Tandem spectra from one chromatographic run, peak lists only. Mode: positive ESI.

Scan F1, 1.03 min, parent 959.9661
297.137|10
362.033|20
404.496|18
426.352|19
482.989|16
507.529|11
638.775|13
690.408|10
779.696|6
882.836|8
901.996|14
922.015|8
944.981|7
957.993|100

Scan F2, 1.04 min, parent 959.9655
342.799|12
407.898|12
445.031|11
451.495|10
499.754|9
507.496|13
507.997|10
595.001|15
601.998|10
612.447|11
705.410|9
721.049|11
865.003|10
957.999|100

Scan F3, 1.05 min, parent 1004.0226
451.473|13
510.497|11
547.512|7
566.607|5
586.366|9
687.040|8
720.789|7
727.862|6
847.127|5
889.902|7
938.879|8
943.991|100
944.999|29
945.084|7

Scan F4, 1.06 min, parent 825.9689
149.151|4
321.930|4
386.930|4
456.689|4
554.801|5
582.886|4
583.957|3
636.510|3
693.981|3
723.062|4
766.990|4
822.020|8
823.006|4
825.965|100

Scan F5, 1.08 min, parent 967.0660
376.976|14
414.296|10
414.476|13
424.466|17
445.475|9
572.894|11
684.893|14
769.918|9
789.887|9
824.985|10
829.984|13
922.008|100
923.025|15
924.012|12

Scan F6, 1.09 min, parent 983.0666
233.964|8
435.847|9
598.722|8
602.806|8
622.998|9
667.040|8
674.938|7
708.915|7
717.948|11
719.423|9
922.003|100
923.011|15
924.008|11
943.967|19

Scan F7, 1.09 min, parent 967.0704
179.107|14
299.057|15
355.971|20
480.358|22
550.902|13
649.088|13
665.658|18
682.336|24
682.826|14
840.213|16
882.834|13
922.006|100
923.019|39
924.058|16

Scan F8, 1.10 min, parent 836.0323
373.083|14
396.983|13
509.022|15
529.042|14
540.796|13
551.900|15
606.898|15
635.938|13
646.801|13
673.697|16
692.100|14
807.994|100
808.993|21
836.020|47

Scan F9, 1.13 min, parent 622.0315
279.075|35
311.954|38
368.995|47
380.413|46
392.961|39
393.965|54
398.990|34
407.909|37
435.982|36
442.875|35
475.990|35
476.996|34
539.999|100
558.018|45

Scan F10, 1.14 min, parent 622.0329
310.994|7
320.841|8
323.120|7
358.934|7
377.029|7
402.938|10
425.900|9
433.978|7
455.982|7
457.954|9
459.035|7
540.009|10
558.698|10
622.026|100

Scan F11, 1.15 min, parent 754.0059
319.190|11
429.090|9
472.806|8
536.785|9
570.804|7
575.991|10
579.954|12
604.702|11
655.890|12
707.999|15
711.956|100
712.963|19
713.951|36
714.070|10

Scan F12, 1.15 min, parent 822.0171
267.996|19
280.959|25
338.817|12
477.933|9
538.920|18
549.105|17
564.978|9
573.035|15
603.889|20
630.846|17
704.351|16
709.942|17
749.652|7
822.021|100

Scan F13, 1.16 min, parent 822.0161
320.067|18
484.958|11
494.941|9
526.009|12
559.928|12
560.764|9
616.760|12
627.084|11
638.942|11
643.654|9
660.789|9
681.459|13
727.787|15
822.019|100

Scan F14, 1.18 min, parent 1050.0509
253.101|12
498.080|17
529.995|11
568.942|13
589.036|12
665.351|14
675.982|11
922.009|100
923.012|26
924.008|13
943.981|17
1005.937|18
1010.917|12
1023.978|22

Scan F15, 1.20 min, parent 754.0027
201.074|8
428.958|6
444.915|6
447.031|6
467.932|6
469.970|6
502.992|6
579.940|8
584.841|8
623.116|6
711.961|100
712.960|15
713.960|24
739.707|7

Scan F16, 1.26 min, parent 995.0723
412.716|7
424.473|9
442.388|7
533.521|17
619.823|7
629.391|8
706.596|9
731.400|8
737.103|6
811.975|6
882.834|7
922.019|100
923.005|17
983.226|7

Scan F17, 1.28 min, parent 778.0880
192.948|12
363.049|10
419.936|10
470.067|13
471.988|16
508.973|10
527.845|11
534.849|12
643.100|10
654.687|11
693.997|100
695.023|10
706.885|11
715.973|10

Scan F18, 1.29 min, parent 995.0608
264.786|8
370.900|6
460.096|9
512.733|12
580.158|14
603.972|9
627.743|11
678.906|8
778.680|8
860.208|13
922.017|100
923.014|35
940.995|11
991.006|8

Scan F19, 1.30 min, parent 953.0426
391.007|13
424.474|21
628.875|11
663.767|10
663.874|12
685.826|13
690.700|11
790.982|10
839.186|11
859.959|9
902.982|10
922.005|100
923.011|18
926.255|12

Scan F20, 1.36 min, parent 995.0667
247.091|15
447.497|11
517.955|9
547.520|8
566.876|12
620.881|9
700.011|10
705.856|10
753.214|11
805.476|14
863.914|9
894.807|8
922.007|100
923.008|59

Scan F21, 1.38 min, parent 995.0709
387.969|8
444.896|10
602.831|8
652.190|6
714.879|5
728.900|7
802.796|5
818.215|6
861.693|8
864.130|5
909.005|7
922.004|100
923.002|17
924.005|5

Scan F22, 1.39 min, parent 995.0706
390.820|9
480.945|8
498.480|8
531.505|7
549.002|7
594.882|7
597.087|6
640.843|8
663.372|11
764.823|6
922.009|100
923.020|24
924.018|6
993.280|6

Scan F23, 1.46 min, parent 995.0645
412.878|10
508.896|7
531.494|9
598.034|8
602.756|9
701.755|7
755.678|7
808.007|10
828.863|6
902.003|7
922.008|100
923.011|16
924.004|6
924.103|8

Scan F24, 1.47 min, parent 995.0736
402.361|7
477.972|12
574.825|11
677.128|8
726.973|8
730.917|7
776.819|8
863.060|7
889.117|11
902.986|10
922.003|100
922.141|10
923.005|21
923.044|18

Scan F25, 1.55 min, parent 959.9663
313.024|11
318.733|16
329.398|13
379.055|12
400.978|10
419.061|12
428.483|11
480.474|19
498.032|10
657.021|14
664.954|12
756.020|10
862.964|10
957.996|100

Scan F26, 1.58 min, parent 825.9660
355.866|5
413.080|9
494.899|8
541.312|4
591.900|5
602.023|5
624.733|5
657.978|5
693.941|5
694.914|6
822.029|8
823.029|10
824.012|4
825.971|100

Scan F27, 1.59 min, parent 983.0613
339.390|10
407.369|13
592.993|9
610.978|9
621.866|9
720.657|9
744.692|9
784.753|9
825.776|8
922.020|100
923.019|37
923.204|9
944.004|12
981.085|10

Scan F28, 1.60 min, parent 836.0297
378.981|15
438.953|14
529.967|10
570.862|13
599.376|13
663.032|13
670.829|14
673.927|17
704.793|16
711.991|12
773.971|12
808.006|80
808.999|45
836.031|100

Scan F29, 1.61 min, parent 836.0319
373.938|9
495.886|12
505.018|11
532.364|13
592.137|11
599.717|10
612.036|15
665.774|11
676.876|10
679.019|11
692.006|13
807.993|100
809.005|30
836.040|51

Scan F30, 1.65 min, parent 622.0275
239.058|14
351.951|11
354.949|11
359.049|8
388.892|10
402.356|8
416.967|9
433.081|9
437.058|8
455.984|8
477.992|10
494.901|8
540.001|22
622.026|100

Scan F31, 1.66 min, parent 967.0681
429.832|9
514.933|10
525.078|13
574.889|10
595.815|11
609.968|17
616.719|12
717.001|13
717.073|13
789.995|11
826.018|11
922.005|100
923.043|22
923.083|12

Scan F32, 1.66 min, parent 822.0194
190.102|31
270.919|22
425.191|19
441.038|15
450.081|16
502.748|18
522.163|22
526.810|13
571.076|16
604.733|13
649.007|16
690.001|19
789.972|16
822.020|100

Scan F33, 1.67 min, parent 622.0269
242.893|8
307.000|10
353.097|9
365.912|10
369.021|8
383.089|13
391.931|10
403.155|10
430.974|10
461.958|13
470.812|9
540.008|27
602.027|16
622.035|100

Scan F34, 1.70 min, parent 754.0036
393.978|7
398.816|12
445.984|7
467.508|7
491.957|9
508.763|7
559.907|8
633.660|9
657.113|7
676.011|7
711.960|100
712.045|10
712.942|9
713.974|16

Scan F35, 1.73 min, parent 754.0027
256.913|13
344.949|19
427.015|12
441.763|17
468.922|24
493.415|21
528.801|14
529.049|12
579.944|16
590.380|13
634.875|12
711.962|100
712.960|12
713.957|45

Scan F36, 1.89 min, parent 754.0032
377.029|14
489.853|11
509.010|10
538.528|12
546.787|10
559.756|11
563.894|14
576.963|13
596.882|12
711.952|100
712.962|19
713.953|23
713.984|19
714.996|14

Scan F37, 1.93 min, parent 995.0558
326.068|8
378.887|9
416.003|8
467.011|5
480.490|12
575.926|7
741.899|5
782.742|5
789.993|6
805.767|6
807.767|5
922.007|100
923.016|15
924.053|5

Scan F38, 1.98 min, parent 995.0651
413.270|8
456.385|9
467.009|10
602.871|7
617.775|7
651.708|9
678.232|6
717.955|9
853.800|6
922.010|100
923.005|31
928.930|6
989.991|8
992.275|7

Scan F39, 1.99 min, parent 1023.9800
293.140|16
305.148|19
317.132|14
494.789|14
500.420|18
536.587|21
646.741|17
845.945|16
922.013|51
922.690|18
928.097|16
995.973|17
1005.964|100
1006.966|23

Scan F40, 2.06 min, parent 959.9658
324.929|10
358.970|9
359.039|14
388.984|10
432.935|11
449.901|12
510.871|10
603.115|12
638.962|10
648.793|10
706.021|11
714.161|13
922.028|11
957.988|100

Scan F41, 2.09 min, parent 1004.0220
393.820|8
462.539|13
471.881|8
595.804|6
656.667|10
659.776|6
729.841|5
910.268|6
921.988|7
922.048|6
944.008|100
944.983|6
945.026|9
945.962|5

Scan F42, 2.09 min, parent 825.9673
264.005|6
271.008|5
448.787|3
450.908|4
512.943|5
522.919|3
581.936|4
581.983|5
596.987|4
601.902|4
693.947|4
822.031|10
823.036|4
825.959|100

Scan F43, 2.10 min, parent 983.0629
227.065|8
410.839|8
411.094|8
441.003|14
463.939|7
599.873|10
654.996|8
670.041|7
752.545|9
787.205|11
922.010|100
923.009|10
925.037|7
944.003|17

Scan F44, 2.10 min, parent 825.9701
337.895|4
471.274|3
471.828|4
523.969|3
548.872|3
581.836|3
607.722|4
639.143|5
647.027|3
648.654|4
659.025|4
735.132|4
789.990|3
825.964|100

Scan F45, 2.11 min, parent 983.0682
240.089|10
341.016|7
403.879|12
481.018|12
727.779|7
769.044|7
780.815|7
801.440|7
910.133|9
922.018|100
922.222|7
923.020|10
923.210|8
943.991|29

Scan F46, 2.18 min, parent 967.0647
312.963|16
347.967|19
406.836|12
471.056|10
723.897|11
744.003|12
785.041|11
786.881|13
848.907|10
849.579|20
892.898|13
922.019|100
923.048|15
950.961|17

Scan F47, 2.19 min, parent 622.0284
338.340|11
342.876|6
382.921|7
387.118|9
414.899|9
429.009|7
435.984|8
474.978|6
486.845|7
531.029|8
539.998|12
552.131|8
563.966|8
622.029|100

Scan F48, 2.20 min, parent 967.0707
296.116|15
449.964|20
469.204|17
519.494|15
541.042|19
579.135|17
692.772|13
718.033|13
790.988|13
791.460|12
898.726|12
922.010|100
923.023|24
948.961|16

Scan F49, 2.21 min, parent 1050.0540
381.972|9
472.974|14
548.491|16
608.297|12
624.839|9
703.953|9
758.789|13
863.963|9
888.314|15
922.008|100
923.002|10
943.899|10
1005.964|41
1011.938|9

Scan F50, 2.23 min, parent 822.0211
309.026|15
345.945|12
405.023|11
455.960|16
459.811|11
482.797|13
514.906|11
544.619|13
594.570|13
602.746|14
608.977|15
645.869|15
712.802|16
822.029|100

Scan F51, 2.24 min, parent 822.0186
210.927|10
411.052|9
414.264|13
510.096|9
581.129|14
583.883|9
598.815|9
626.943|14
635.101|9
636.762|11
641.058|14
704.718|11
731.971|9
822.015|100

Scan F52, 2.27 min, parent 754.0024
287.086|14
365.135|8
417.076|10
442.085|9
467.925|13
490.968|18
547.898|14
575.222|14
581.947|16
611.880|12
614.945|11
711.956|100
712.960|11
713.947|78

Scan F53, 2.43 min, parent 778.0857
226.975|21
281.202|13
372.975|17
388.750|18
491.729|13
515.301|11
517.858|16
522.036|11
524.261|11
577.044|11
605.453|12
628.301|14
632.892|13
693.982|100

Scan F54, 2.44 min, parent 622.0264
304.089|10
307.135|12
318.870|11
358.858|10
366.818|10
450.956|10
454.816|10
466.880|14
477.980|11
481.941|16
524.808|16
540.003|22
550.046|11
622.028|100

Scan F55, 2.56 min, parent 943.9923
196.068|5
371.962|5
395.486|5
480.491|6
494.194|6
498.489|10
623.278|6
663.775|6
666.624|6
675.379|7
722.934|6
902.000|6
921.126|5
943.990|100

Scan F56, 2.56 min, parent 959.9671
287.012|19
353.993|16
425.471|21
480.471|14
490.022|15
566.898|20
572.845|18
662.833|16
673.014|15
828.704|16
861.072|14
901.993|19
921.995|21
957.991|100

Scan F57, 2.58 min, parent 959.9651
320.054|9
417.972|10
432.928|12
535.060|12
586.859|8
635.383|15
677.093|13
713.596|12
719.881|8
740.634|15
854.938|9
951.509|12
957.978|100
958.091|14

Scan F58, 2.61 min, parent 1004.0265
301.071|27
442.488|24
454.417|25
482.015|31
489.481|25
624.038|20
682.687|22
683.436|21
720.026|20
786.368|22
822.583|22
922.022|37
922.084|22
943.998|100

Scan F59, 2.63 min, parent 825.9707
301.068|12
319.050|5
458.773|5
501.989|5
520.998|6
522.061|7
566.331|6
593.102|8
599.508|9
643.043|5
660.126|7
693.978|5
737.267|6
825.967|100

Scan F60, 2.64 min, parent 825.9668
319.082|6
336.077|9
375.039|5
424.088|5
498.511|6
563.918|5
571.798|5
614.057|5
618.875|7
693.983|5
694.039|7
766.595|5
822.023|13
825.969|100

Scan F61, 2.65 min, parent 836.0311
323.924|16
411.205|15
606.507|17
628.778|14
639.969|15
650.529|14
650.954|16
685.663|14
700.851|15
801.393|20
808.000|100
809.029|13
830.984|14
836.034|74

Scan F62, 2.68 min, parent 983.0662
372.804|11
398.474|9
481.571|13
521.013|10
612.971|9
638.890|12
688.249|10
692.041|9
703.909|9
742.952|9
922.009|100
923.028|24
943.992|22
944.973|10

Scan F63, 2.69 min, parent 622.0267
181.100|11
247.050|12
299.010|10
355.172|18
376.380|14
395.114|13
413.106|15
424.805|16
425.864|12
441.972|12
469.968|11
514.954|11
539.995|21
622.022|100

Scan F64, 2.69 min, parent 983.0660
225.040|21
368.009|17
399.064|13
441.165|17
495.057|15
593.068|16
626.253|16
719.856|14
922.010|100
923.012|14
944.007|31
944.989|20
963.044|16
966.338|15

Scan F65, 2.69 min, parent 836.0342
299.070|16
311.151|15
448.969|12
507.473|14
567.673|18
570.057|13
590.486|13
597.218|12
598.876|13
633.839|16
636.882|15
675.974|12
807.996|100
836.030|46

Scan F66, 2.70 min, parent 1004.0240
510.491|12
521.528|14
543.997|14
547.529|13
727.118|15
739.044|14
778.935|12
785.158|13
869.196|11
922.007|17
925.322|13
943.982|100
944.987|25
945.991|17

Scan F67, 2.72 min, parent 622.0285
190.852|10
340.026|11
344.109|7
369.018|8
380.879|8
396.011|9
455.981|13
463.130|8
477.985|8
498.055|7
512.975|9
542.091|13
558.039|8
622.035|100

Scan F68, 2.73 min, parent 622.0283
201.068|12
219.028|11
221.941|9
239.062|13
253.048|11
310.993|11
359.027|12
384.965|9
432.928|12
432.958|12
477.992|10
494.200|11
540.005|12
622.032|100

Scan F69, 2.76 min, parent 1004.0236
307.130|8
435.171|9
459.190|9
517.062|10
544.001|9
604.737|7
611.021|7
620.540|8
769.961|8
810.979|7
828.910|7
921.997|12
943.996|100
990.970|7

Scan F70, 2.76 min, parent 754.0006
420.920|11
425.947|18
466.014|14
485.104|13
500.418|11
511.902|13
513.538|17
549.177|10
579.944|21
581.027|15
602.020|14
621.211|12
711.960|100
713.933|15

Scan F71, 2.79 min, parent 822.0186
211.141|10
277.107|13
303.030|10
325.053|17
504.456|12
504.872|8
525.049|10
590.080|12
598.088|8
634.889|10
680.121|11
743.128|8
811.186|11
822.012|100

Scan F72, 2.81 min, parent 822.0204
472.957|25
506.886|28
535.960|42
568.013|20
580.979|21
593.071|22
595.223|24
597.550|22
609.886|21
627.042|20
693.958|29
726.703|25
789.996|22
822.018|100

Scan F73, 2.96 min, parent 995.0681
250.105|9
431.011|9
562.965|8
616.566|9
631.537|9
657.059|8
672.333|11
685.502|8
736.533|9
766.744|8
846.919|10
869.029|14
922.010|100
923.020|13

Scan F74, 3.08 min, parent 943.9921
399.037|8
440.971|7
480.987|8
482.216|8
489.475|7
494.873|9
531.059|7
605.198|8
648.168|7
681.886|7
774.906|7
903.032|8
920.853|7
943.993|100

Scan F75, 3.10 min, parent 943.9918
228.125|7
406.960|5
424.480|8
442.475|8
458.955|5
670.368|5
711.998|6
717.178|6
731.005|6
743.110|5
797.104|6
883.916|7
902.002|10
943.993|100

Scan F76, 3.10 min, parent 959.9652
439.221|10
442.484|9
507.496|9
515.999|12
519.142|10
581.269|10
645.889|10
697.941|11
733.240|10
742.874|8
757.960|11
790.033|10
957.824|13
957.992|100

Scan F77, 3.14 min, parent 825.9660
295.155|7
455.529|4
466.438|6
527.950|5
562.895|5
575.490|4
675.064|4
693.959|5
733.894|6
747.000|4
788.193|5
794.430|5
822.012|9
825.966|100

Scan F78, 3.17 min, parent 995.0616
445.013|11
451.492|13
462.055|9
603.572|9
605.784|12
628.201|9
651.935|9
715.035|9
816.975|10
848.205|9
858.827|9
922.012|100
922.994|17
952.766|13

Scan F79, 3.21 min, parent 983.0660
310.186|8
553.097|10
599.141|8
620.186|9
622.939|8
626.058|8
667.242|9
681.017|8
686.959|13
711.219|10
749.923|11
784.687|8
922.009|100
923.012|30

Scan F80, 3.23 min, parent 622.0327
214.121|10
268.988|8
287.013|11
303.016|8
303.046|10
304.013|12
307.048|11
319.149|9
381.024|8
392.925|11
431.342|11
451.064|11
500.805|9
622.036|100

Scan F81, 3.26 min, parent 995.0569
270.043|7
358.000|11
374.939|10
377.124|9
386.132|7
533.514|7
534.122|7
619.129|8
640.244|7
733.339|10
818.337|10
886.013|7
922.005|100
923.021|16

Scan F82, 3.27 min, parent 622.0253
193.052|12
316.087|13
327.890|13
362.146|13
393.977|11
408.047|13
412.962|13
413.988|17
468.121|12
477.993|33
540.005|12
542.031|11
558.008|12
622.032|100

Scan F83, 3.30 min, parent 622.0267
193.121|15
307.184|13
351.961|13
355.887|17
367.221|18
411.180|13
412.975|12
415.384|13
415.976|13
477.975|16
540.009|18
558.029|15
603.177|12
622.025|100

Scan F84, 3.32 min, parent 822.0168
397.169|10
444.132|8
474.008|8
475.323|10
506.111|8
513.021|8
538.793|11
575.001|8
580.874|9
630.047|10
642.902|9
649.196|9
689.202|9
822.017|100

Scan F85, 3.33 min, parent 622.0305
184.092|15
201.112|15
231.105|24
290.964|15
294.937|14
349.161|13
368.856|15
398.099|17
441.169|13
460.035|14
539.995|18
581.222|15
620.278|14
622.029|100

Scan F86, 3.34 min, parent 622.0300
252.094|14
280.968|12
297.094|18
324.053|18
324.920|16
341.122|13
389.081|15
452.901|19
470.080|12
485.879|12
540.000|48
547.170|17
580.306|19
622.030|100

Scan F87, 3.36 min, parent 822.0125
181.081|19
253.125|11
289.044|16
341.066|15
356.952|12
500.954|14
536.455|13
550.423|13
554.079|14
563.507|12
582.949|12
725.203|12
735.044|15
822.018|100

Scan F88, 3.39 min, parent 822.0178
253.079|15
360.127|15
404.176|13
453.024|14
485.161|17
514.909|13
542.976|12
578.479|16
608.590|17
620.882|13
696.287|17
790.080|14
807.253|13
822.018|100

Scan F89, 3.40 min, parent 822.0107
241.072|14
502.065|12
529.090|11
538.812|24
580.449|14
591.102|12
603.411|11
637.068|10
657.095|16
675.006|15
689.576|14
764.276|12
819.370|13
822.013|100

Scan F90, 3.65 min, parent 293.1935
193.122|19
194.083|17
205.131|8
212.097|20
213.100|17
222.943|9
228.092|10
230.107|100
239.107|15
248.122|42
249.117|9
250.159|8
257.113|19
274.009|9

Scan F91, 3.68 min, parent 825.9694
215.104|5
404.906|10
429.249|7
477.242|7
488.977|9
530.113|8
564.007|6
588.090|9
600.090|6
609.074|6
630.896|7
720.383|9
822.027|8
825.972|100

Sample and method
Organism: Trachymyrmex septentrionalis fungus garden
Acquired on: maXis
Study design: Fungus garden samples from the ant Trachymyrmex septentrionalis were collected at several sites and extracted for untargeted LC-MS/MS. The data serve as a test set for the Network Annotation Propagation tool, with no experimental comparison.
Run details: method: C18 reversed phase, ESI, maXis Q-TOF; extract: dichloromethane/methanol; material: fungus garden
Project: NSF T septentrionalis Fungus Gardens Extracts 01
